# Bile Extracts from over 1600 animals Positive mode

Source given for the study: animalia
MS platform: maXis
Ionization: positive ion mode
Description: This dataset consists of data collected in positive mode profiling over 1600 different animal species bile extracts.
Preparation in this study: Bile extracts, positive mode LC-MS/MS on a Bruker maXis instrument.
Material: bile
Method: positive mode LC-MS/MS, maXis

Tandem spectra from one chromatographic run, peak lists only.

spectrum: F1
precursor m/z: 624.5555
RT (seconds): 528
peak,mz,INTENSITY
1,148.115,10
2,164.145,5
3,272.239,5
4,290.247,14
5,393.974,4
6,475.990,4
7,477.991,8
8,540.008,19
9,558.017,7
10,622.030,100
11,623.035,22

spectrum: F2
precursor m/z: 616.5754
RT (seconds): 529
peak,mz,INTENSITY
1,165.094,4
2,264.263,8
3,336.303,6
4,350.313,7
5,364.330,7
6,378.349,3
7,582.535,6
8,584.548,71
9,585.554,28
10,586.560,8
11,598.540,3
12,598.573,4
13,613.602,9
14,614.435,3
15,614.498,8
16,614.573,10
17,616.576,100

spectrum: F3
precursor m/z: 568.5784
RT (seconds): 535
peak,mz,INTENSITY
1,566.561,5
2,568.579,100

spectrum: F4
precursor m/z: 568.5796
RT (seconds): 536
peak,mz,INTENSITY
1,566.562,4
2,568.580,100

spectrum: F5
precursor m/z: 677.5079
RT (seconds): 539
peak,mz,INTENSITY
1,184.076,100
2,185.078,7
3,264.274,4
4,397.236,4
5,406.337,7
6,410.334,4
7,435.226,5
8,435.281,23
9,436.294,6
10,438.365,6
11,590.478,13
12,591.433,5
13,591.488,6
14,608.504,4
15,659.497,6
16,674.496,4
17,674.541,6
18,674.612,7
19,675.439,5
20,675.533,17
21,675.619,9
22,677.507,99

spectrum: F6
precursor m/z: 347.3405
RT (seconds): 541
peak,mz,INTENSITY
1,96.079,2
2,109.063,2
3,109.080,2
4,122.077,2
5,123.067,2
6,123.098,3
7,135.097,2
8,136.104,2
9,137.115,3
10,150.118,9
11,151.127,3
12,152.135,3
13,164.134,3
14,165.110,2
15,165.140,19
16,166.148,3
17,178.147,4
18,184.071,2
19,226.218,1
20,248.156,1
21,260.232,2
22,264.258,2
23,276.219,3
24,276.257,6
25,278.165,2
26,291.273,12
27,292.288,3
28,304.291,2
29,305.283,4
30,306.303,1
31,318.295,3
32,319.306,3
33,320.312,2
34,332.320,2
35,345.315,3
36,347.340,100

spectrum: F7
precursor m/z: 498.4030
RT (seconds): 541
peak,mz,INTENSITY
1,176.083,3
2,190.099,6
3,191.107,26
4,192.111,8
5,205.118,2
6,219.099,2
7,220.111,1
8,470.310,2
9,470.410,35
10,471.368,2
11,471.412,11
12,472.419,3
13,496.395,2
14,498.402,100

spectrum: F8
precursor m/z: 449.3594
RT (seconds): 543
peak,mz,INTENSITY
1,140.077,5
2,149.026,7
3,165.116,5
4,205.086,6
5,205.172,5
6,218.117,5
7,264.171,4
8,386.350,8
9,387.371,12
10,406.308,9
11,415.361,20
12,416.350,6
13,417.367,5
14,446.345,5
15,447.212,5
16,447.277,17
17,447.380,13
18,449.360,100

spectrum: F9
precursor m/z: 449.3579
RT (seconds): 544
peak,mz,INTENSITY
1,105.070,5
2,107.093,5
3,134.069,5
4,136.088,5
5,149.025,8
6,150.016,5
7,175.116,6
8,184.074,5
9,210.208,5
10,264.262,5
11,274.142,5
12,306.307,5
13,369.342,5
14,386.317,8
15,386.358,7
16,388.390,6
17,392.327,6
18,415.320,6
19,415.370,19
20,416.358,7
21,417.387,12
22,430.355,6
23,446.355,6
24,447.240,6
25,447.284,29
26,447.346,10
27,447.377,11
28,449.354,100

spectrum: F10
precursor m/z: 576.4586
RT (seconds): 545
peak,mz,INTENSITY
1,133.106,1
2,164.903,1
3,164.924,1
4,240.272,1
5,268.295,1
6,275.263,1
7,334.162,1
8,334.233,11
9,335.239,3
10,336.343,1
11,348.248,1
12,352.250,1
13,353.244,1
14,519.449,2
15,543.515,1
16,544.555,1
17,546.579,1
18,547.549,1
19,573.425,1
20,573.461,1
21,573.581,2
22,574.443,1
23,574.478,1
24,574.572,1
25,576.458,100

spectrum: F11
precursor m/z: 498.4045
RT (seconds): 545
peak,mz,INTENSITY
1,139.092,1
2,176.083,2
3,188.120,1
4,190.097,5
5,191.107,23
6,192.112,7
7,205.119,2
8,219.095,4
9,220.112,5
10,233.071,2
11,264.265,2
12,336.325,2
13,360.283,2
14,457.370,1
15,470.291,2
16,470.409,29
17,471.412,9
18,472.417,1
19,482.479,1
20,495.415,1
21,496.385,2
22,496.480,3
23,498.404,100

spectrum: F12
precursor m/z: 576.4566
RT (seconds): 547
peak,mz,INTENSITY
1,164.921,2
2,240.267,1
3,257.224,1
4,274.254,1
5,334.232,12
6,335.232,3
7,348.253,1
8,352.241,1
9,519.440,1
10,520.419,1
11,546.576,1
12,573.487,1
13,573.574,2
14,574.432,1
15,574.556,1
16,574.603,1
17,576.457,100

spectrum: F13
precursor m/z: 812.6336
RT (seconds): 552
peak,mz,INTENSITY
1,128.147,4
2,184.074,73
3,264.254,9
4,282.281,19
5,300.202,4
6,300.276,6
7,396.352,5
8,502.345,6
9,618.571,10
10,636.480,4
11,636.515,5
12,636.586,15
13,636.610,17
14,654.601,13
15,812.629,100

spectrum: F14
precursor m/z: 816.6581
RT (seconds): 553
peak,mz,INTENSITY
1,112.109,6
2,184.076,61
3,185.074,7
4,252.266,8
5,264.269,33
6,265.255,24
7,270.280,6
8,282.277,81
9,283.285,23
10,300.291,33
11,301.294,6
12,318.299,11
13,319.315,8
14,354.339,6
15,396.354,9
16,426.357,9
17,600.514,6
18,601.558,7
19,618.561,20
20,619.593,11
21,636.342,6
22,636.473,8
23,636.593,100
24,637.567,28
25,637.600,25
26,638.544,6
27,638.598,14
28,654.578,21
29,655.588,17
30,656.631,9
31,737.571,13
32,812.537,6
33,812.619,46
34,813.500,6
35,813.633,37
36,814.629,38

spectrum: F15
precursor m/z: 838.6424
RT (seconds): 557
peak,mz,INTENSITY
1,97.105,3
2,152.076,2
3,177.184,3
4,184.077,36
5,185.083,6
6,190.147,2
7,219.220,2
8,227.183,3
9,264.220,2
10,264.264,5
11,265.256,2
12,282.276,8
13,298.313,2
14,300.291,7
15,301.264,2
16,305.991,2
17,422.371,2
18,560.405,3
19,644.598,3
20,652.600,2
21,658.588,3
22,662.439,2
23,662.611,14
24,663.616,3
25,680.616,6
26,743.571,3
27,759.560,5
28,761.574,9
29,762.571,3
30,804.563,3
31,834.668,3
32,835.486,3
33,835.632,3
34,836.534,5
35,836.698,2
36,838.640,100

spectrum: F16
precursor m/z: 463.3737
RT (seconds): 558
peak,mz,INTENSITY
1,97.065,5
2,105.074,6
3,161.141,5
4,173.090,4
5,176.116,6
6,212.238,4
7,225.033,5
8,227.020,4
9,256.258,7
10,263.218,4
11,275.178,5
12,308.255,4
13,330.276,4
14,401.380,5
15,429.368,8
16,430.368,5
17,460.341,4
18,461.302,5
19,463.374,100

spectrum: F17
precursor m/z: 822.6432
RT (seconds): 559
peak,mz,INTENSITY
1,109.098,4
2,143.087,6
3,153.096,4
4,157.020,3
5,157.088,4
6,176.037,4
7,177.165,5
8,184.051,6
9,184.075,16
10,185.036,3
11,189.164,5
12,205.174,4
13,257.232,7
14,282.264,4
15,301.202,8
16,318.185,4
17,337.220,5
18,357.233,4
19,369.351,4
20,370.235,4
21,373.300,4
22,463.344,4
23,646.590,4
24,687.573,4
25,738.572,5
26,739.585,4
27,756.590,5
28,818.575,5
29,818.640,4
30,819.582,11
31,819.671,4
32,820.439,4
33,820.544,4
34,820.612,10
35,820.650,11
36,822.645,100

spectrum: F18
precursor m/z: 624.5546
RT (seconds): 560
peak,mz,INTENSITY
1,477.986,7
2,540.004,17
3,558.020,7
4,560.505,28
5,606.538,15
6,607.548,5
7,622.027,100
8,622.503,4
9,622.547,9
10,623.032,24
11,624.555,26

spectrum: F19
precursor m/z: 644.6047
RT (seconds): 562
peak,mz,INTENSITY
1,111.116,5
2,252.267,15
3,263.160,4
4,264.228,10
5,264.270,100
6,265.241,5
7,265.269,25
8,266.269,4
9,278.251,4
10,282.275,14
11,283.272,6
12,290.245,11
13,363.253,11
14,364.322,5
15,378.339,5
16,443.368,5
17,560.501,8
18,610.583,7
19,611.561,8
20,612.532,14
21,612.579,35
22,613.518,5
23,613.593,14
24,614.575,7
25,624.562,6
26,628.596,6
27,641.481,8
28,641.560,7
29,642.457,4
30,642.557,10
31,644.611,68

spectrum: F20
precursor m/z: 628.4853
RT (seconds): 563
peak,mz,INTENSITY
1,95.090,4
2,264.268,7
3,265.273,4
4,560.361,4
5,560.502,100
6,561.499,32
7,562.516,8
8,596.558,6
9,598.547,14
10,599.541,5
11,607.563,5
12,625.561,8
13,626.464,4
14,626.544,7
15,626.589,5
16,628.485,8

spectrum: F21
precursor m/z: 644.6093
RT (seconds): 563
peak,mz,INTENSITY
1,107.086,5
2,149.134,4
3,252.268,9
4,263.159,11
5,264.269,100
6,265.264,12
7,273.189,5
8,273.223,4
9,282.281,15
10,283.273,5
11,290.237,5
12,363.251,42
13,364.249,12
14,364.330,8
15,378.342,5
16,586.514,7
17,610.553,5
18,611.602,6
19,612.564,18
20,613.548,6
21,628.563,5
22,641.469,8
23,641.512,5
24,641.554,9
25,641.619,4
26,642.500,7
27,642.543,12
28,644.608,43

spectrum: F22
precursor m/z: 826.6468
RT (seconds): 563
peak,mz,INTENSITY
1,97.107,16
2,159.088,13
3,159.106,23
4,184.075,95
5,199.147,17
6,264.276,47
7,265.259,25
8,282.276,100
9,283.293,18
10,300.294,40
11,301.217,45
12,301.283,18
13,302.216,15
14,303.143,18
15,303.161,18
16,318.300,55
17,320.160,13
18,332.310,14
19,628.605,15
20,632.584,13
21,646.494,17
22,646.613,76
23,647.611,33
24,648.618,19
25,650.543,16
26,650.596,24
27,664.542,13
28,664.619,35
29,665.615,24
30,668.565,15
31,696.492,19
32,822.640,58
33,823.599,21
34,823.638,40
35,824.613,18
36,824.649,26

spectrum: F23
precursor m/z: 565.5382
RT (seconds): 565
peak,mz,INTENSITY
1,208.206,8
2,252.269,12
3,264.268,100
4,265.270,21
5,282.279,19
6,562.504,5

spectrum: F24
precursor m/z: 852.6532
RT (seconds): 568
peak,mz,INTENSITY
1,120.094,2
2,137.140,2
3,141.095,2
4,147.120,2
5,184.013,2
6,184.057,2
7,184.078,4
8,210.088,2
9,213.032,3
10,265.267,3
11,273.224,2
12,286.176,2
13,303.248,2
14,408.129,2
15,437.313,2
16,472.222,2
17,484.337,3
18,506.274,2
19,584.527,2
20,676.618,4
21,681.555,2
22,690.512,2
23,718.485,2
24,748.559,2
25,795.613,2
26,848.610,5
27,848.654,6
28,849.456,3
29,849.554,2
30,849.645,11
31,850.583,4
32,850.629,4
33,852.654,100

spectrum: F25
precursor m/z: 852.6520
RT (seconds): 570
peak,mz,INTENSITY
1,159.120,3
2,177.159,2
3,184.069,2
4,185.083,4
5,204.033,2
6,209.125,2
7,233.093,2
8,236.199,2
9,247.213,2
10,262.076,2
11,273.224,2
12,282.291,3
13,289.168,2
14,300.290,2
15,301.218,2
16,302.181,2
17,379.259,2
18,382.421,2
19,474.336,2
20,512.305,2
21,513.419,2
22,534.211,2
23,580.508,3
24,630.464,3
25,676.629,3
26,723.572,2
27,765.553,2
28,836.585,3
29,848.646,12
30,849.357,2
31,849.559,2
32,849.622,11
33,849.672,8
34,849.717,5
35,850.646,8
36,852.653,100

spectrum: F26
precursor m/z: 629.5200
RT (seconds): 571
peak,mz,INTENSITY
1,387.296,63
2,388.301,11
3,560.497,11
4,561.499,4
5,562.520,4
6,598.566,9
7,627.484,3
8,629.517,100

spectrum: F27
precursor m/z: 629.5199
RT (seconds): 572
peak,mz,INTENSITY
1,387.218,3
2,387.296,48
3,388.299,12
4,560.499,6
5,562.514,9
6,598.570,5
7,599.573,3
8,627.490,3
9,629.519,100

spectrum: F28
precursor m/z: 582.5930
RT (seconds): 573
peak,mz,INTENSITY
1,107.090,2
2,111.121,5
3,137.013,2
4,137.047,39
5,142.937,2
6,164.923,5
7,233.224,2
8,252.197,3
9,252.267,5
10,264.269,16
11,265.250,3
12,265.272,5
13,270.276,2
14,282.279,12
15,284.284,5
16,285.291,2
17,300.288,7
18,318.287,5
19,319.320,4
20,326.279,3
21,346.322,3
22,520.484,3
23,529.396,4
24,530.382,2
25,546.508,3
26,548.546,5
27,564.535,2
28,566.489,3
29,566.541,6
30,567.552,2
31,579.557,2
32,579.652,4
33,580.448,4
34,580.521,8
35,580.575,21
36,582.595,100

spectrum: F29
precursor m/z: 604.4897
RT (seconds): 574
peak,mz,INTENSITY
1,115.085,1
2,347.288,1
3,362.265,18
4,363.260,3
5,570.530,2
6,571.548,1
7,572.519,1
8,601.488,1
9,601.575,1
10,602.474,1
11,602.546,2
12,604.489,100

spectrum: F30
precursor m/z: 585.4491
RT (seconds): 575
peak,mz,INTENSITY
1,137.047,33
2,264.264,9
3,282.284,11
4,283.287,5
5,284.294,9
6,300.291,8
7,301.288,6
8,326.268,4
9,340.284,10
10,529.336,5
11,553.421,5
12,566.561,6
13,582.424,4
14,582.596,100
15,583.451,6
16,583.520,16
17,583.598,89
18,585.449,62
